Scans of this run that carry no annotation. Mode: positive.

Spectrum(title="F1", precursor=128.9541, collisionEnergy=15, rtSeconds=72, x=[53.791, 53.799, 55.762, 63.028, 63.074, 66.891, 71.794, 78.723, 87.298, 112.763, 115.644], I=[143, 126, 207, 496, 243, 198, 1000, 289, 198, 162, 269])

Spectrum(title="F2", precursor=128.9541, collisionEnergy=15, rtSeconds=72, x=[79.071, 111.614, 121.028], I=[359, 1000, 192])

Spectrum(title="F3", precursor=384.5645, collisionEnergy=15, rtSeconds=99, x=[72.044, 78.973, 133.124, 136.062, 137.028, 157.047, 164.043, 172.166, 187.948, 190.892, 197.109, 214.073, 233.791, 255.934, 261.128, 285.037, 287.832, 294.115, 336.364], I=[142, 112, 249, 1000, 112, 189, 249, 219, 112, 136, 189, 107, 118, 160, 278, 83, 136, 89, 302])

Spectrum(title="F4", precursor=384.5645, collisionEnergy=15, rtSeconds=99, x=[114.038, 127.028, 130.090, 136.062, 184.978, 225.286, 260.831, 262.128, 288.780, 367.727, 369.822], I=[793, 448, 379, 328, 586, 1000, 535, 535, 241, 689, 362])

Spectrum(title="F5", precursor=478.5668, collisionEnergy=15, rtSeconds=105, x=[99.062, 119.034, 136.064, 162.020, 205.020, 207.235, 227.004, 257.917, 287.876, 297.091, 299.218, 300.011, 302.197, 323.270, 325.094, 331.073, 332.325, 341.652, 358.308, 368.855, 379.088, 403.319, 409.678, 427.150, 435.131, 451.076, 469.763, 469.863], I=[427, 116, 1000, 182, 120, 249, 102, 116, 102, 218, 107, 213, 116, 124, 164, 160, 124, 240, 182, 191, 164, 258, 169, 169, 138, 351, 236, 413])

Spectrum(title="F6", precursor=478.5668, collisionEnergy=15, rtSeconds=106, x=[107.010, 124.940, 136.062, 158.023, 185.100, 187.044, 200.935, 204.904, 227.013, 232.282, 253.978, 254.063, 261.123, 272.985, 283.106, 315.098, 316.099, 325.083, 333.819, 365.157, 365.366, 386.060, 388.684, 405.173, 418.072, 435.004, 450.024, 466.140], I=[182, 286, 633, 156, 266, 339, 514, 165, 239, 376, 183, 339, 376, 211, 358, 220, 183, 1000, 211, 183, 266, 174, 395, 358, 220, 367, 266, 193])

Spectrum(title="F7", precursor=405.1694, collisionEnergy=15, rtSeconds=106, x=[66.938, 66.982, 81.929, 101.090, 136.829, 159.060, 175.980, 176.136, 187.851, 195.986, 227.238, 228.214, 229.856, 239.816, 257.148, 257.205, 269.262, 272.124, 280.212, 280.834, 288.293, 311.264, 314.307, 359.927, 388.163, 390.651, 398.418, 405.165], I=[280, 140, 159, 159, 467, 299, 215, 280, 551, 280, 365, 533, 150, 150, 439, 224, 159, 159, 271, 533, 495, 271, 178, 393, 206, 290, 206, 1000])

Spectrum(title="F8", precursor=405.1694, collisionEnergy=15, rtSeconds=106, x=[99.056, 132.051, 144.988, 150.078, 154.050, 171.053, 185.857, 231.900, 297.169, 298.949, 304.982, 375.060, 377.064, 405.165], I=[203, 376, 203, 203, 324, 257, 297, 351, 527, 1000, 406, 297, 459, 682])

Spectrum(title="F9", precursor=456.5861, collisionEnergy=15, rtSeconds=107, x=[72.045, 88.022, 99.045, 114.039, 130.085, 132.048, 133.055, 136.062, 137.064, 142.086, 159.058, 184.097, 261.124, 261.130, 262.128, 262.137, 263.119, 263.131, 264.066, 303.106, 312.048, 346.076, 405.178, 410.025, 428.033, 432.079, 447.385], I=[81, 83, 75, 61, 63, 52, 37, 1000, 79, 95, 69, 125, 406, 221, 70, 35, 30, 36, 47, 37, 45, 31, 68, 83, 190, 41, 37])

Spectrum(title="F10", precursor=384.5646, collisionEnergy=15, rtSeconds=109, x=[66.065, 97.082, 117.046, 119.034, 136.062, 137.067, 141.171, 142.098, 156.106, 176.995, 186.892, 210.121, 232.090, 250.097, 298.743, 306.130, 312.051, 336.242, 358.434, 374.972], I=[75, 75, 86, 75, 1000, 48, 51, 137, 116, 96, 58, 51, 75, 62, 58, 55, 175, 55, 65, 82])

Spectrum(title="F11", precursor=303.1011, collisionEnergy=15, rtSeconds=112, x=[65.908, 71.018, 85.971, 87.959, 88.993, 92.897, 111.070, 120.065, 151.142, 152.846, 155.123, 175.798, 189.898, 190.067, 201.822, 217.020, 219.195, 220.792, 228.152, 234.882, 250.048, 252.096, 260.290, 281.293, 287.139, 289.752, 290.270, 293.874], I=[371, 237, 439, 657, 628, 257, 686, 271, 226, 414, 443, 557, 271, 729, 471, 314, 657, 286, 400, 571, 1000, 557, 443, 257, 371, 286, 786, 600])

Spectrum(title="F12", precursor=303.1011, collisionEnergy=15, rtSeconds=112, x=[72.087, 102.036, 143.620, 151.072, 182.713, 188.298, 208.333, 228.616, 247.508, 250.681], I=[1000, 342, 442, 385, 442, 981, 327, 289, 461, 558])

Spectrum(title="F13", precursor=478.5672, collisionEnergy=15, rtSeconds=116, x=[112.854, 119.037, 120.940, 136.062, 201.209, 214.077, 216.000, 227.263, 255.081, 261.130, 263.125, 297.953, 312.048, 339.671, 355.178, 360.079, 365.153, 371.102, 385.058, 398.137, 402.053, 405.164, 409.050, 412.471, 423.089, 450.408, 453.015, 475.493], I=[293, 413, 368, 1000, 323, 286, 286, 361, 428, 722, 338, 338, 301, 361, 406, 293, 323, 301, 327, 308, 278, 331, 323, 383, 519, 346, 323, 481])

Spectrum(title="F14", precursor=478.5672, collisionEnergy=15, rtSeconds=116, x=[67.031, 136.062, 139.838, 142.951, 182.885, 200.223, 256.983, 297.088, 312.054, 314.966, 314.974, 318.935, 325.084, 347.066, 355.049, 368.441, 385.053, 390.963, 391.764, 394.366, 405.167, 409.138, 421.928, 435.973, 440.496, 445.117, 451.373, 463.124], I=[109, 1000, 131, 113, 312, 109, 95, 145, 186, 331, 185, 104, 154, 104, 633, 100, 149, 131, 226, 145, 481, 122, 158, 213, 154, 262, 190, 154])

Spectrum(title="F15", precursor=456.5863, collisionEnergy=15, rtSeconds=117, x=[72.044, 88.021, 97.028, 99.046, 114.038, 124.074, 132.051, 136.062, 137.067, 141.067, 142.088, 159.060, 175.056, 243.116, 261.127, 262.130, 263.122, 312.047, 405.173, 410.022, 410.031, 428.037], I=[50, 60, 31, 40, 35, 33, 86, 1000, 71, 33, 48, 78, 35, 64, 515, 96, 35, 32, 63, 37, 36, 131])

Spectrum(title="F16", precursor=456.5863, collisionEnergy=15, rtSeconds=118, x=[88.022, 99.044, 99.055, 114.039, 119.036, 127.039, 132.047, 136.062, 137.063, 142.086, 159.060, 166.087, 175.054, 184.098, 243.117, 261.124, 262.130, 263.118, 263.128, 330.065, 342.102, 405.169, 410.028, 428.037], I=[65, 67, 48, 33, 43, 30, 77, 1000, 30, 53, 31, 36, 33, 39, 51, 463, 60, 34, 35, 41, 33, 46, 109, 153])

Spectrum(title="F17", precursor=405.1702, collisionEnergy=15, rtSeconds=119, x=[88.020, 109.028, 114.038, 132.047, 133.052, 142.085, 173.069, 175.058, 242.105, 257.079, 318.182, 343.254, 343.310, 386.447, 387.156, 405.173], I=[551, 429, 536, 230, 352, 413, 367, 490, 520, 367, 628, 230, 276, 260, 230, 1000])

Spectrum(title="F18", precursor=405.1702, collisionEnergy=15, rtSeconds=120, x=[88.023, 142.085, 255.152, 261.128, 282.851, 342.145, 405.171], I=[158, 289, 499, 368, 201, 140, 1000])

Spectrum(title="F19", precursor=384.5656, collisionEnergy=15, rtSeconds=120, x=[51.963, 98.042, 104.093, 118.865, 119.037, 124.903, 125.858, 127.943, 132.153, 133.166, 136.063, 137.064, 149.908, 157.837, 165.808, 243.117, 256.032, 261.125, 265.134, 314.733, 342.180, 345.319, 379.214], I=[1000, 291, 373, 500, 354, 318, 191, 327, 273, 179, 937, 127, 427, 155, 273, 227, 500, 327, 191, 318, 236, 391, 291])

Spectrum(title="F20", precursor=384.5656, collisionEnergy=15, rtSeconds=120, x=[119.037, 136.061, 136.070, 137.065, 150.898, 159.058, 184.087, 259.111, 261.127, 286.918, 288.706, 292.340, 300.005, 341.100], I=[85, 1000, 300, 107, 261, 282, 68, 93, 322, 96, 125, 75, 57, 71])

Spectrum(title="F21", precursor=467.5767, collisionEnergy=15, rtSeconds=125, x=[72.047, 132.046, 136.060, 136.063, 159.047, 180.065, 184.856, 200.936, 205.026, 232.084, 284.118, 315.102, 325.082, 326.107, 330.804, 334.016, 334.027, 334.037, 394.920, 394.931, 405.178, 407.155, 410.178, 427.157, 429.143, 432.000, 450.006, 453.321], I=[129, 134, 290, 1000, 134, 166, 171, 226, 166, 337, 342, 148, 199, 171, 134, 202, 166, 425, 128, 206, 129, 152, 115, 282, 115, 125, 152, 143])

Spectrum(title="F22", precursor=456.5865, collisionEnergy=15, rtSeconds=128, x=[72.044, 83.052, 99.044, 119.035, 124.076, 127.038, 132.046, 136.062, 136.170, 137.063, 137.067, 147.970, 157.046, 159.058, 161.056, 191.133, 217.993, 261.125, 261.130, 262.130, 312.048, 410.021, 421.323, 428.037, 428.047, 452.272], I=[40, 31, 55, 34, 38, 61, 34, 1000, 41, 50, 50, 33, 52, 67, 35, 35, 39, 360, 302, 36, 49, 60, 34, 109, 45, 46])

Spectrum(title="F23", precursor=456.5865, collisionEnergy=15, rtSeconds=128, x=[57.068, 88.020, 88.026, 99.044, 124.078, 132.048, 136.062, 137.066, 142.087, 149.076, 159.060, 183.100, 184.097, 222.054, 224.037, 243.113, 243.121, 261.128, 262.131, 263.129, 312.050, 330.063, 341.091, 357.155, 405.173, 410.022, 428.039, 442.672], I=[46, 45, 76, 67, 56, 90, 1000, 42, 48, 45, 182, 41, 74, 39, 62, 75, 44, 876, 83, 134, 116, 41, 49, 43, 63, 108, 204, 94])

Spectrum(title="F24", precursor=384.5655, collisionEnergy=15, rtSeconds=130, x=[69.889, 75.901, 102.070, 136.062, 137.058, 137.064, 159.058, 183.154, 194.947, 244.162, 248.730, 272.203, 296.336, 302.893, 335.667], I=[302, 117, 111, 1000, 185, 123, 259, 136, 198, 123, 111, 284, 117, 216, 265])

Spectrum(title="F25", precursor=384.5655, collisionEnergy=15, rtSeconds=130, x=[75.909, 111.085, 118.099, 128.851, 136.063, 137.068, 172.974, 183.810, 200.895, 209.810, 227.169, 255.301, 280.137, 374.938], I=[175, 285, 153, 161, 1000, 117, 153, 139, 431, 285, 161, 153, 139, 234])

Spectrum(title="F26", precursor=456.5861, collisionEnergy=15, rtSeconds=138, x=[87.102, 95.051, 113.061, 119.035, 126.058, 127.043, 136.062, 142.084, 154.050, 158.028, 159.059, 183.122, 192.042, 243.116, 245.776, 261.127, 262.123, 312.049, 346.109, 385.048, 405.166, 410.013, 410.025, 410.451, 428.033, 428.042, 428.120, 438.160], I=[41, 57, 91, 71, 48, 39, 1000, 81, 47, 39, 78, 55, 82, 259, 55, 588, 66, 148, 51, 54, 59, 49, 234, 41, 182, 147, 79, 99])

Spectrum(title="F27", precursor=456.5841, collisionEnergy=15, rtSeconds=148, x=[88.026, 88.120, 99.045, 99.055, 109.031, 119.038, 127.041, 128.048, 132.050, 136.062, 149.075, 154.177, 159.051, 194.827, 197.136, 208.025, 220.130, 243.081, 243.119, 261.126, 261.131, 262.130, 397.481, 428.040, 430.049, 439.186, 447.393, 453.146], I=[91, 53, 113, 111, 103, 103, 63, 97, 55, 1000, 69, 57, 59, 87, 107, 57, 230, 113, 139, 454, 151, 93, 87, 63, 71, 51, 113, 113])

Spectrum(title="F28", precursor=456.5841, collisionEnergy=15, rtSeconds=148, x=[72.047, 85.028, 88.021, 89.059, 98.060, 119.037, 130.089, 136.062, 136.066, 137.062, 137.175, 149.073, 159.056, 160.084, 176.994, 204.070, 222.056, 244.122, 261.129, 308.106, 309.759, 332.688, 341.099, 345.155, 410.027, 416.046, 428.035, 428.042], I=[232, 104, 175, 65, 57, 60, 101, 1000, 195, 63, 109, 106, 265, 139, 71, 90, 123, 82, 416, 142, 76, 106, 82, 63, 68, 63, 150, 139])

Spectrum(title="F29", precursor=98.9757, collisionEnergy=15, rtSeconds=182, x=[56.255, 67.371, 80.337], I=[1000, 556, 833])

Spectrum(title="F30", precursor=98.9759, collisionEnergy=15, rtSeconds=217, x=[55.089], I=[1000])

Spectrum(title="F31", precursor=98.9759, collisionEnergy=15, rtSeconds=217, x=[64.899], I=[1000])

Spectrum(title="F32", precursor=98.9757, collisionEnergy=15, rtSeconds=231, x=[65.204, 74.247, 90.920, 94.712], I=[281, 281, 1000, 895])

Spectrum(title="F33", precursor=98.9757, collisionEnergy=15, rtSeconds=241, x=[62.808, 75.887, 76.461, 88.891], I=[1000, 511, 953, 558])

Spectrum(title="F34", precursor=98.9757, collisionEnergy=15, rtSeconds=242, x=[80.395], I=[1000])

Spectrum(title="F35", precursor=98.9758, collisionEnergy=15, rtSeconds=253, x=[57.853, 63.755, 65.988, 89.446, 94.785], I=[998, 250, 1000, 632, 441])

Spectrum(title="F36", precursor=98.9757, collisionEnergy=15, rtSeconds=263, x=[56.458, 93.192], I=[1000, 417])

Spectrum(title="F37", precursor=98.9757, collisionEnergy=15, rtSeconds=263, x=[87.022], I=[1000])

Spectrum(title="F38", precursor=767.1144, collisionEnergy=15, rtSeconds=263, x=[136.062, 137.065, 178.958, 184.102, 259.111, 272.721, 330.062, 346.013, 371.157, 373.175, 407.184, 417.157, 417.165, 417.177, 428.031, 428.346, 480.129, 508.007, 519.230, 521.223, 533.793, 577.582, 583.378, 599.206, 617.204, 673.569, 718.446, 767.115], I=[1000, 143, 96, 96, 130, 153, 201, 193, 96, 133, 150, 121, 143, 90, 386, 90, 117, 533, 409, 96, 107, 140, 193, 110, 210, 143, 110, 325])

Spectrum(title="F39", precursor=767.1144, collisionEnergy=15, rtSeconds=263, x=[136.062, 147.061, 149.879, 161.103, 233.199, 235.232, 259.109, 261.124, 313.057, 357.083, 382.691, 410.030, 417.165, 428.036, 460.562, 484.472, 502.219, 508.004, 519.228, 519.244, 520.235, 534.965, 571.892, 599.203, 617.198, 749.788, 758.392, 767.105], I=[1000, 93, 119, 69, 117, 76, 217, 70, 72, 67, 212, 100, 265, 291, 141, 79, 72, 933, 434, 72, 136, 124, 143, 198, 69, 169, 86, 117])

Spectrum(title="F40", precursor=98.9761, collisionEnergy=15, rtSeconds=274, x=[62.956, 63.796, 66.212, 75.126, 81.334], I=[338, 1000, 397, 279, 258])

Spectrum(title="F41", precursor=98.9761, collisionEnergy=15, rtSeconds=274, x=[76.478], I=[1000])

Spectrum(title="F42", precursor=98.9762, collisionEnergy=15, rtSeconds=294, x=[53.749, 58.160, 59.808, 64.152, 70.110, 81.796, 89.624], I=[608, 811, 243, 689, 1000, 406, 432])

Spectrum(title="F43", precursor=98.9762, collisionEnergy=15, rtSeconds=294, x=[74.942], I=[1000])

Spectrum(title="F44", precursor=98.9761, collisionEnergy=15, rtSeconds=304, x=[57.825, 92.422], I=[1000, 833])

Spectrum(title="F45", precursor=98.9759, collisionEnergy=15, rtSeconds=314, x=[65.912, 70.946, 90.756, 91.618, 96.678], I=[804, 869, 782, 1000, 761])

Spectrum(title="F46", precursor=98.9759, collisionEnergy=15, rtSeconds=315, x=[56.927, 66.441], I=[1000, 308])

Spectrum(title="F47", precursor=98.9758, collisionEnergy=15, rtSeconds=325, x=[50.595, 60.523, 62.275, 72.044, 86.602, 97.372], I=[853, 706, 470, 853, 1000, 529])

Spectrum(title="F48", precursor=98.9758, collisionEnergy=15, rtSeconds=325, x=[70.464], I=[1000])

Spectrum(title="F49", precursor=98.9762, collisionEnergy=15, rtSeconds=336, x=[66.567, 80.859], I=[232, 1000])

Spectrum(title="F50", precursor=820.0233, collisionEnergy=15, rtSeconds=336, x=[62.909, 130.035, 136.062, 154.997, 311.357, 312.049, 313.046, 330.061, 331.054, 339.284, 360.891, 363.406, 370.183, 387.849, 453.526, 537.820, 604.897, 605.504, 621.973, 641.475, 654.517, 655.031, 738.057, 752.291, 769.989, 771.804, 772.970, 820.018], I=[136, 87, 1000, 119, 127, 250, 119, 124, 184, 77, 84, 79, 154, 79, 122, 119, 92, 129, 84, 82, 97, 92, 77, 79, 94, 141, 82, 404])

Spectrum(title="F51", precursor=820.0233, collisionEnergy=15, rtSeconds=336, x=[136.063, 165.103, 274.808, 312.054, 330.065, 331.058, 350.672, 385.081, 394.000, 410.025, 411.033, 428.032, 492.315, 529.862, 548.865, 563.554, 590.549, 607.005, 608.927, 655.028, 655.490, 695.809, 747.586, 755.025, 758.660, 811.030, 812.018, 820.025], I=[1000, 116, 89, 324, 334, 181, 116, 106, 153, 259, 109, 163, 133, 112, 187, 143, 85, 143, 89, 160, 99, 106, 225, 89, 280, 164, 95, 592])

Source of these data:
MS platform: Waters SYNAPT G2-S
